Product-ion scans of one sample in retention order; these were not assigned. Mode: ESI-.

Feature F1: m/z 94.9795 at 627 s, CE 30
tall (over 25%):
76.969,94.980

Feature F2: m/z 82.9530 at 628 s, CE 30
tall (over 25%):
82.953
short (up to 5%):
66.958

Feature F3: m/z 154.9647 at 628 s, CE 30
tall (over 25%):
59.013
medium (5 to 25%):
96.959,154.965
short (up to 5%):
75.008

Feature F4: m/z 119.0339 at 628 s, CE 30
tall (over 25%):
64.907,65.893,86.114,94.029,106.079

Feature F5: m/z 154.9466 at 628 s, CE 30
tall (over 25%):
59.013
medium (5 to 25%):
96.959,154.947
short (up to 5%):
75.008

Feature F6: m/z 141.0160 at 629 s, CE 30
tall (over 25%):
59.013
short (up to 5%):
121.120,141.020

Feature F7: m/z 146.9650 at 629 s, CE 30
tall (over 25%):
61.987
short (up to 5%):
146.965

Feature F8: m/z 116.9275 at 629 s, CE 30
tall (over 25%):
116.928
medium (5 to 25%):
73.028,99.925
short (up to 5%):
99.008

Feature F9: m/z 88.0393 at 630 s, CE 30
tall (over 25%):
88.039
short (up to 5%):
87.986,88.091,88.094

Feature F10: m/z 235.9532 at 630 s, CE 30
tall (over 25%):
61.987

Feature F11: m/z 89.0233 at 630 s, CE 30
tall (over 25%):
89.023
short (up to 5%):
71.013,87.008

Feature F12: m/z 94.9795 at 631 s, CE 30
tall (over 25%):
76.969,94.980

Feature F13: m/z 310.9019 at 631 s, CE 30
tall (over 25%):
274.881,292.891

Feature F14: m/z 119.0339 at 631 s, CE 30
tall (over 25%):
64.582,72.143,93.034,94.029,95.689,96.833,99.142,106.783,112.092

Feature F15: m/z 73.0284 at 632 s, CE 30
tall (over 25%):
73.028
short (up to 5%):
72.988,72.992,73.068

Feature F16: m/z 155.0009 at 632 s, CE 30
tall (over 25%):
59.013

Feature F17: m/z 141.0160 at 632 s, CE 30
tall (over 25%):
59.013
short (up to 5%):
66.067,139.029,141.019

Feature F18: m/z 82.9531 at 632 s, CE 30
tall (over 25%):
82.953
short (up to 5%):
66.958

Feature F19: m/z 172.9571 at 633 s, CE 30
tall (over 25%):
154.946
medium (5 to 25%):
172.957

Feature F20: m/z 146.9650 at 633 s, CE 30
tall (over 25%):
61.987
short (up to 5%):
146.965

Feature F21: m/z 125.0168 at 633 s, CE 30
tall (over 25%):
98.006,125.017
short (up to 5%):
57.975

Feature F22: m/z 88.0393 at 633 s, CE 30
tall (over 25%):
88.039
short (up to 5%):
87.986,88.092

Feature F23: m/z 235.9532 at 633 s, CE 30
tall (over 25%):
61.987

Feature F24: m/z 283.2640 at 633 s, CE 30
tall (over 25%):
283.264
short (up to 5%):
282.952

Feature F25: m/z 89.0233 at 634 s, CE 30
tall (over 25%):
89.023
short (up to 5%):
53.901,71.013,74.976,87.008

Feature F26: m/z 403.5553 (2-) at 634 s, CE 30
tall (over 25%):
78.958,134.046
medium (5 to 25%):
96.969,158.925,211.001,272.957,315.023,339.078,346.056,357.089,381.089,399.100,408.011,461.056
short (up to 5%):
61.987,118.032,174.980,175.957,290.967,326.042,419.044

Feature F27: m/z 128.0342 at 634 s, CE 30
tall (over 25%):
128.034
short (up to 5%):
82.029,82.992,84.044,101.005,115.972

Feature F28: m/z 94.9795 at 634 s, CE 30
tall (over 25%):
76.969,94.980

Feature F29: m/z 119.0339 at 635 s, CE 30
tall (over 25%):
79.956,82.885,84.997,94.029

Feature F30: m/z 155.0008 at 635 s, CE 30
tall (over 25%):
59.013

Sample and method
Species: Mus musculus
Instrument: Thermo Q Exactive HF-X Orbitrap
Method: HILIC negative mode
Material: Liver
Genotype: wild type
Extract: acetonitrile/methanol/water 4/4/2
Treatment: fed (control)
Study: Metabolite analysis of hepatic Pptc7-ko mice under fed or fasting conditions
